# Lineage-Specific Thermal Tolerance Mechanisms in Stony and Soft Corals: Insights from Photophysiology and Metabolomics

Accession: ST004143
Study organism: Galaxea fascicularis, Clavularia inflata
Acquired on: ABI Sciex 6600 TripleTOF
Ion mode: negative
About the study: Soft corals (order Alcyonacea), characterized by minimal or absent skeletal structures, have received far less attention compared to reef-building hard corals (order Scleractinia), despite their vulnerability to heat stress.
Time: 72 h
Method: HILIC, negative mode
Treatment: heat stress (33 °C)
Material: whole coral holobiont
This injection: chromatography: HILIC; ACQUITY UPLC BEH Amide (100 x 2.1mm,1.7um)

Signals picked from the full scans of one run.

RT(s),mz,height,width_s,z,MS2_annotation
37,275.201,7.5e5,3,1,
37,315.195,6.5e5,2,1,
37,307.262,6.1e5,3,1,
37,817.507,6.1e5,3,-,
37,819.523,5.7e5,3,-,
37,329.246,5.3e5,3,1,
37,748.521,4.7e5,2,1,C43H76NO7P [M-H]-
37,751.537,4.6e5,2,1,
37,359.221,3.9e5,3,1,
37,341.210,3.4e5,3,1,
37,343.226,3.1e5,3,1,
37,720.490,3.1e5,2,1,
37,257.231,2.3e5,2,-,
37,383.205,2.3e5,2,1,
37,361.236,1.9e5,3,-,
37,813.478,1.5e5,2,-,
37,865.505,1.5e5,2,-,
37,839.492,1.5e5,2,-,
37,746.502,1.4e5,3,-,
37,259.242,1.3e5,2,-,
37,812.546,1.3e5,2,-,
37,351.216,1.2e5,3,-,
37,827.489,1.1e5,2,1,
37,309.277,1.0e5,2,-,
37,267.195,1.0e5,3,-,
37,367.210,1.0e5,2,-,
37,379.246,9.9e4,2,-,
37,273.220,9.8e4,2,-,
37,841.502,8.7e4,2,-,
37,557.279,8.2e4,3,-,
37,411.235,8.1e4,2,-,
37,853.504,8.1e4,2,-,
37,347.186,6.5e4,3,-,
37,395.238,6.3e4,2,-,
37,321.239,6.0e4,2,-,
37,293.176,5.9e4,3,-,
37,241.215,5.5e4,2,-,
37,348.186,3.8e4,2,-,
37,302.272,3.7e4,2,-,
37,237.112,3.7e4,2,-,
37,137.060,3.4e4,2,-,
37,366.196,3.1e4,3,-,
38,413.289,3.1e6,2,1,
38,335.221,1.2e6,3,1,
38,365.267,1.1e6,3,1,
38,251.200,1.0e6,2,1,
38,227.201,9.1e5,3,1,
38,319.225,8.3e5,3,1,
38,333.205,6.2e5,3,-,C20H29O4-
38,347.256,4.6e5,3,1,
38,268.081,4.1e5,3,1,C12H14NO6-
38,385.256,3.8e5,3,1,
38,112.040,2.6e5,3,-,
38,289.179,2.5e5,3,-,
38,337.235,2.1e5,3,-,
38,291.194,1.6e5,2,-,
38,307.190,1.3e5,3,-,
38,325.201,1.3e5,3,-,
38,225.185,1.1e5,2,-,
38,222.040,1.1e5,3,-,
38,349.200,1.1e5,3,-,
38,397.293,9.3e4,2,-,
38,293.210,7.7e4,3,-,
38,249.185,7.3e4,2,-,
38,381.261,6.2e4,3,-,
38,254.066,6.1e4,4,-,
38,299.199,6.1e4,3,-,
38,357.203,4.8e4,4,-,
38,736.525,4.3e4,3,-,
39,511.287,8.4e4,8,1,
39,571.307,7.9e4,3,1,
39,509.272,6.9e4,4,1,
39,569.292,6.3e4,3,1,
40,280.262,1.2e5,4,-,
41,657.494,3.2e5,4,1,
41,854.619,1.5e5,6,1,
41,852.604,7.7e4,6,1,
41,957.551,3.6e4,3,1,
41,850.590,3.6e4,5,1,
41,826.589,3.3e5,6,1,C44H82NO7P [M+CH3COO]-
41,824.575,1.4e5,8,1,C46H83NO9P-
41,829.573,1.2e5,5,1,
41,857.603,4.7e4,4,1,
41,810.639,4.5e4,4,1,
41,782.608,4.3e4,4,1,
41,842.587,3.2e4,5,1,
41,796.622,2.6e4,4,1,
42,362.134,6.6e4,3,1,
42,802.546,3.9e4,6,1,
42,76.970,2.7e4,6,-,
44,432.248,3.3e4,4,1,
45,409.307,3.4e4,4,1,
46,331.263,2.3e6,3,1,
46,61.989,2.1e5,8,-,
46,632.451,8.6e4,3,1,
46,660.483,4.2e4,3,1,
47,248.973,1.4e6,96,-,
47,333.274,1.4e5,3,1,
47,210.022,4.3e4,6,1,C9H8NO3S-
47,116.929,3.7e4,9,-,
47,303.232,5.4e6,3,1,C20H31O2-
47,305.246,7.8e5,3,1,
47,329.246,2.1e5,3,1,
47,259.241,7.3e4,3,1,
47,428.243,6.4e4,3,1,
47,309.277,5.7e4,4,1,
47,311.293,5.3e4,3,1,
48,281.247,1.4e6,3,1,
48,307.262,3.7e5,3,1,
48,279.232,2.5e6,2,1,
48,283.262,1.3e6,3,1,
48,301.216,1.2e6,3,1,
48,327.231,5.2e5,3,1,
48,277.215,4.1e5,3,1,
49,255.232,4.7e6,2,1,
49,253.216,2.2e6,2,1,
49,275.200,5.3e5,2,1,
50,251.200,8.4e5,3,1,
50,241.215,6.3e4,3,-,
50,406.258,4.3e4,5,1,
50,249.184,4.3e4,2,-,
50,227.201,1.1e6,2,1,
50,225.185,1.5e5,2,1,
51,849.399,4.5e5,2,1,
51,875.414,3.2e5,3,1,
51,847.391,2.4e5,2,1,
51,873.407,1.5e5,3,1,
51,829.432,7.7e4,2,1,
51,827.410,6.9e4,2,1,
51,825.402,5.2e4,2,-,
51,199.169,3.3e4,2,-,
51,382.029,2.7e4,6,1,
52,345.241,4.1e5,3,1,
52,443.174,4.0e4,3,1,
52,380.032,2.8e4,6,-,
52,341.208,7.0e4,5,1,
52,343.224,4.7e4,4,1,
53,80.917,1.4e6,14,-,
53,78.919,1.3e6,14,-,
53,589.194,4.6e4,9,1,
53,413.287,1.0e6,3,1,
53,325.199,4.6e4,4,1,C18H29O5-
54,591.202,8.3e4,10,1,
54,593.209,4.1e4,11,1,
54,493.210,3.6e4,3,1,
55,347.256,1.2e5,4,1,C22H35O3-
55,415.142,5.5e4,4,1,
55,317.210,7.0e5,4,1,
56,315.194,2.2e5,4,1,
56,180.840,2.6e4,14,-,
56,385.256,1.9e5,4,1,
56,229.002,1.5e5,4,1,C5H9O8S-
56,846.488,8.2e4,12,1,
56,493.060,4.6e4,5,1,
56,491.062,4.5e4,6,-,
57,363.251,1.8e5,5,1,
57,295.225,3.6e4,9,1,
58,343.225,6.0e4,4,1,
58,361.235,3.3e4,11,1,
59,291.194,5.5e4,4,1,
60,319.226,4.2e5,4,1,
60,289.179,1.4e5,4,1,
60,301.215,6.0e4,4,1,
60,260.979,2.7e4,9,-,
60,269.978,2.7e4,11,1,
61,465.128,5.9e4,5,1,
61,365.267,3.7e5,5,1,C22H37O4-
61,347.256,5.5e4,5,1,
61,463.128,5.2e4,5,1,
61,299.199,3.2e4,4,1,
62,359.220,1.2e5,8,1,C22H31O4-
63,227.023,1.1e6,12,1,
63,383.204,1.2e5,6,1,
63,826.587,3.7e4,12,1,
66,116.928,4.6e4,60,-,
66,271.225,2.7e4,9,1,C16H31O3-
67,335.222,8.0e5,9,1,
67,337.234,8.4e4,11,1,
69,283.262,5.9e4,58,1,C18H35O2-
69,367.210,5.8e4,9,1,
71,333.206,3.6e5,10,1,C20H29O4-
71,196.061,3.8e5,18,1,C9H10NO4-
71,817.508,8.5e4,13,1,
71,819.522,8.0e4,13,1,
71,311.185,4.8e4,6,1,C17H27O5-
72,240.051,4.2e5,18,1,
74,793.509,2.4e5,13,1,
74,791.492,6.1e4,13,1,
75,377.242,7.1e4,14,1,
75,347.184,2.9e4,24,-,
75,125.035,5.5e4,9,1,
76,763.462,2.5e5,14,1,
76,291.194,4.0e4,5,1,
77,765.478,5.9e5,13,1,
77,379.246,2.6e4,15,1,
78,365.194,5.0e4,7,1,
79,161.045,1.4e5,53,-,C6H9O5-
80,61.989,2.4e5,63,-,
80,737.445,3.3e4,15,1,
82,331.189,7.5e4,8,1,
